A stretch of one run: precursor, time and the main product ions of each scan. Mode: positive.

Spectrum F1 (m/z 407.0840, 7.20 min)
100.113:553 112.115:400 125.066:254 149.022:999 157.045:302 161.063:323 161.103:254 171.009:761 175.081:353 198.067:254 205.093:353 207.063:360 207.070:589 220.113:284 229.039:514 229.049:931 233.083:238 241.088:323 242.079:254 250.185:254 254.180:254 263.170:238 280.200:323 296.097:261 306.000:484 309.181:277 349.190:277 372.220:423

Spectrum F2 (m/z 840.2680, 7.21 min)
352.223:5 366.134:13 374.106:5 494.170:5 518.121:6 538.623:6 563.244:12 597.025:6 613.214:6 639.290:6 668.818:9 748.837:5 778.026:6 783.275:7 799.326:7 822.355:9 833.343:8 840.267:999

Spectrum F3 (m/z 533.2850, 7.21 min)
94.027:62 140.068:58 175.081:62 204.177:64 207.069:258 210.987:60 265.099:62 276.126:60 279.131:363 279.146:165 293.151:120 293.245:97 309.055:67 364.130:71 388.242:69 389.248:67 431.115:97 434.217:81 461.274:67 475.093:74 476.234:76 489.246:90 492.300:64 493.203:172 493.305:69 511.252:64 517.260:62 533.290:999

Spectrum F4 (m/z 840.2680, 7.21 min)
214.249:7 249.158:12 266.111:8 273.204:20 309.177:9 353.232:11 380.214:6 401.202:9 410.121:8 415.244:8 447.174:7 492.142:11 511.162:12 512.143:6 665.145:13 676.177:7 680.310:7 689.297:8 714.162:9 715.756:8 718.968:10 755.474:7 758.268:8 767.289:10 822.336:10 828.974:15 835.713:8 840.266:999

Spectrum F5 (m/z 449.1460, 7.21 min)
87.046:69 117.085:67 149.020:343 149.030:79 163.114:73 171.002:173 171.011:151 173.076:98 207.066:393 208.066:69 208.073:125 229.047:999 229.063:211 230.055:89 231.066:69 236.142:82 293.165:69 307.143:67 311.197:73 317.215:142 319.226:140 332.142:73 337.021:184 353.027:115 366.169:67 384.164:151 401.104:71 409.162:82

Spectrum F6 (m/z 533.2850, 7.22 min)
97.103:49 158.051:49 193.066:66 207.068:63 221.088:89 223.132:54 225.086:59 239.127:62 241.199:48 247.108:128 266.120:69 279.134:262 293.151:76 299.687:102 306.174:98 351.118:71 352.104:51 362.110:219 371.161:65 406.166:63 415.122:51 418.299:57 461.266:66 470.700:72 493.120:54 498.135:48 515.350:66 533.290:999

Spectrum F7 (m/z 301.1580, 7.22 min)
105.066:50 166.079:61 168.102:71 176.049:41 176.973:67 219.113:999 220.118:41 220.883:41 283.233:44

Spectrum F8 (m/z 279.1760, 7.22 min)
83.085:54 115.048:240 115.055:157 116.050:20 173.054:32 197.125:55 197.136:45 201.047:999 202.050:111 202.065:22

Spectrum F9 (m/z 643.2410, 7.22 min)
171.061:156 195.061:127 215.095:298 281.102:275 301.188:118 367.137:679 385.131:120 385.148:596 386.159:211 453.172:999 471.189:284 510.301:117 539.216:257 540.218:117 540.236:237 557.205:141 557.224:160 557.244:107

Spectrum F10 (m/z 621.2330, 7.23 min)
149.021:330 155.073:468 173.078:178 187.103:221 207.067:747 208.083:325 265.102:845 265.116:359 265.126:301 266.104:158 301.195:188 355.094:224 383.240:229 408.691:153 409.152:203 413.121:999 413.133:978 417.183:147 435.121:304 479.284:158 511.283:142 539.225:224 559.286:234 559.323:198 580.829:137 581.102:163 587.167:198 604.344:137

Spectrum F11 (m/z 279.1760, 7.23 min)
83.088:24 115.045:52 115.052:221 173.049:31 197.134:65 201.047:999 202.051:43

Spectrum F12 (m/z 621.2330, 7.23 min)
69.036:194 141.093:210 173.065:81 173.085:219 175.061:177 207.068:796 215.089:126 233.109:143 241.128:95 251.128:104 259.114:168 265.105:999 266.120:104 331.172:84 355.084:171 381.092:112 381.132:129 386.207:115 388.243:107 394.884:84 413.120:873 471.152:116 536.253:109 539.226:104 560.295:109 564.226:174 581.220:129 603.337:152

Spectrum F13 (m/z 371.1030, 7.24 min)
102.058:41 141.091:182 141.100:80 142.167:74 149.028:67 151.124:85 153.057:59 169.085:143 184.126:100 184.139:49 199.068:55 212.194:92 223.095:53 251.088:999 253.181:58 253.191:254 255.211:53 267.171:52 271.126:52 290.191:105 302.995:51 317.023:57 325.279:62 327.262:126 329.203:53 331.162:56 331.210:59 353.290:57

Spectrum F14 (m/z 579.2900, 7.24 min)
100.047:106 180.068:151 188.922:106 204.090:110 207.072:277 207.127:143 217.122:123 244.143:139 273.100:123 287.174:102 299.197:147 301.196:999 302.195:192 310.210:123 324.217:110 355.096:135 355.118:168 377.189:131 381.256:123 431.202:102 438.696:123 440.199:135 443.216:110 458.081:168 525.818:147 552.203:155 561.265:143 570.804:123

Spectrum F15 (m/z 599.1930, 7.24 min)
127.069:289 150.136:278 177.054:278 207.060:999 207.069:701 219.177:503 229.050:604 229.076:556 237.079:321 239.186:321 265.104:848 265.113:791 300.111:321 310.677:866 339.213:631 342.082:395 354.926:363 375.108:294 412.211:460 417.247:353 434.182:299 438.224:331 440.735:385 450.891:374 471.118:353 494.110:417 531.184:374 581.371:587

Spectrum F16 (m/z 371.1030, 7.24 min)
97.094:86 105.077:116 123.123:61 129.072:84 134.082:175 141.087:168 141.094:70 142.158:125 167.071:88 168.173:81 169.097:175 211.181:77 212.198:133 212.211:86 229.179:75 237.116:90 243.030:63 245.015:70 251.090:999 252.095:199 253.188:326 269.841:86 289.175:122 293.216:93 330.221:68 331.149:81 343.729:66 353.260:86

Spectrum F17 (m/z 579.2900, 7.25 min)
100.115:212 143.891:416 149.024:318 167.115:603 175.114:212 207.061:703 207.069:325 229.042:359 232.088:359 240.193:212 301.190:999 315.669:375 357.251:400 361.212:277 368.134:318 392.275:269 401.129:261 462.271:228 484.685:285 497.295:228 518.294:228 519.304:326 533.321:285 538.293:228 549.323:236 550.287:293 551.303:416 570.300:400

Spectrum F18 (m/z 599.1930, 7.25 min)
128.113:225 150.030:352 162.088:144 169.125:167 229.050:144 245.146:144 265.096:260 265.109:999 302.100:167 317.091:179 335.115:370 349.062:150 351.192:179 369.173:208 381.663:318 385.167:254 401.233:150 420.276:295 435.142:398 439.168:156 442.211:179 447.300:144 510.362:150 515.239:248 564.195:156 568.244:242 582.862:537 591.287:162

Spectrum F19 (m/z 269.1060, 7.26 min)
81.072:500 95.086:988 107.064:345 132.062:417 143.058:464 145.098:452 149.023:262 158.079:262 164.062:286 170.088:321 173.119:333 183.027:286 188.042:274 188.071:286 201.134:274 209.116:274 211.144:870 222.134:286 223.159:571 224.148:310 225.090:298 225.145:369 226.159:286 240.183:310 251.123:298 252.098:405 252.171:999 255.188:476

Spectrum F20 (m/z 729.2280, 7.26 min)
86.027:19 155.105:16 188.111:21 207.067:26 265.107:37 268.176:15 314.244:24 377.051:17 395.261:14 421.111:16 444.721:15 477.126:17 483.176:18 485.185:15 530.171:16 548.620:14 549.246:14 559.684:16 572.170:14 572.741:14 585.348:21 593.278:14 612.804:14 620.730:23 631.276:14 639.163:14 671.187:15 729.239:999

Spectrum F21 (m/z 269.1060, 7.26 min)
69.064:151 91.056:123 94.067:134 100.082:123 107.056:134 125.133:212 141.016:128 142.159:134 151.074:123 158.091:262 160.078:173 163.047:251 169.050:184 172.113:145 173.097:134 205.093:134 212.153:167 218.073:151 222.123:134 229.121:156 229.156:134 236.147:134 238.160:134 241.102:229 241.178:212 252.174:999 254.185:223 255.122:162

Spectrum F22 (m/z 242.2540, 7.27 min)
71.086:827 119.093:219 121.110:191 126.033:107 130.077:233 130.161:999 131.035:154 140.123:98 147.093:154 148.124:117 149.102:112 170.100:201 171.079:112 174.061:168 178.081:103 180.964:107 184.083:154 185.114:303 185.125:271 198.132:173 201.075:276 210.123:126 211.059:371 211.070:263 224.139:168 224.151:112 226.090:201 228.098:238

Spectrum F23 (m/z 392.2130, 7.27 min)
96.040:407 108.055:315 109.103:328 149.020:762 149.027:618 176.115:591 195.112:342 196.136:434 209.144:394 213.132:999 221.138:342 235.102:355 237.152:407 245.151:434 246.186:394 247.153:513 251.131:473 252.132:539 254.221:473 273.127:355 278.185:368 284.296:591 300.197:328 316.156:355 337.032:473 347.160:618 374.239:526 375.300:434

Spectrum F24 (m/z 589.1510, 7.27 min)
149.032:492 169.121:432 176.082:402 195.147:417 207.065:983 208.070:611 221.189:358 229.048:417 231.083:388 237.086:536 238.077:388 242.291:432 274.960:432 303.164:402 309.276:388 353.127:999 355.067:373 363.106:790 388.286:447 390.177:641 401.010:402 425.160:373 432.223:373 442.292:373 451.265:462 549.217:760 554.151:462 571.245:939

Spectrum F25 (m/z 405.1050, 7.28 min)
121.106:559 135.084:285 159.126:404 173.059:369 179.075:381 181.051:571 193.046:309 211.031:309 215.108:357 224.971:416 257.135:440 260.164:595 261.156:416 261.163:931 262.111:511 265.108:369 277.125:393 298.136:393 305.222:785 318.239:309 323.235:297 324.001:639 333.289:511 364.173:297 364.226:476 365.111:428 365.157:880 387.223:999

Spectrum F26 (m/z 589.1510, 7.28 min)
149.020:814 149.029:614 172.108:428 185.083:400 193.050:358 193.057:370 209.077:443 222.069:371 251.191:443 265.106:371 268.157:357 288.130:371 340.172:371 373.150:614 412.240:657 416.761:385 427.190:514 457.276:628 461.167:471 487.348:414 529.412:500 532.262:443 543.236:699 556.306:999 571.294:371 571.419:443 572.295:913 580.305:714

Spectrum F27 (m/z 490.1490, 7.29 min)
89.061:187 119.087:37 133.084:63 144.077:41 149.024:999 150.026:70 189.060:53 193.044:186 193.053:215 193.063:122 194.051:50 198.117:38 207.067:171 208.068:164 237.077:288 265.102:43 265.114:90 266.108:91 281.100:229 281.113:118 282.103:70 325.131:38 349.117:286 356.096:38 367.133:46 415.240:48 472.166:38 473.146:119

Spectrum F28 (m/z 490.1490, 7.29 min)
89.040:71 89.058:130 89.064:88 133.083:107 133.091:110 149.025:997 150.028:188 150.033:68 193.049:999 194.050:84 207.064:272 207.073:249 208.072:125 237.074:549 237.084:206 265.111:162 267.138:68 281.102:539 282.108:79 297.041:174 349.108:291 349.124:305 350.122:231 356.080:116 367.129:230 450.168:79 473.135:79 476.745:113

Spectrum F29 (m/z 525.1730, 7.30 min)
163.119:151 176.102:169 203.078:220 203.089:143 207.066:136 215.063:205 217.096:324 229.040:201 229.049:300 247.066:526 247.080:337 248.072:384 261.082:999 261.094:395 262.088:144 287.103:855 291.236:183 301.096:160 301.125:291 315.157:172 360.195:158 405.116:169 413.124:172 426.116:183 435.128:248 481.243:136 485.335:180 502.255:241

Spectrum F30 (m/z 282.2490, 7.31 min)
83.090:164 96.044:164 107.054:219 112.111:999 112.118:688 113.115:158 113.125:240 116.053:178 121.103:164 122.991:295 131.090:226 134.088:164 134.094:158 134.103:192 138.040:185 149.022:404 149.095:247 159.080:274 165.024:171 170.113:206 180.104:226 183.100:343 201.023:164 211.111:178 211.123:254 238.168:288 241.172:226 253.185:164

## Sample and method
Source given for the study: cover crops
Preparation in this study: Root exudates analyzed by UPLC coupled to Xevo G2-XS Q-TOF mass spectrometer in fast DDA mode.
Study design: Root exudates of about 19 cover crop species were profiled by untapped LC-MS/MS in data-dependent acquisition mode. Each species has about three replicates, alongside pooled QC and blank samples. The design supports comparing exudate profiles between species.
Run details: material: root exudate
Dataset: CoverCrop RootExudates LCMS/MS DDA
Keywords: cover crops
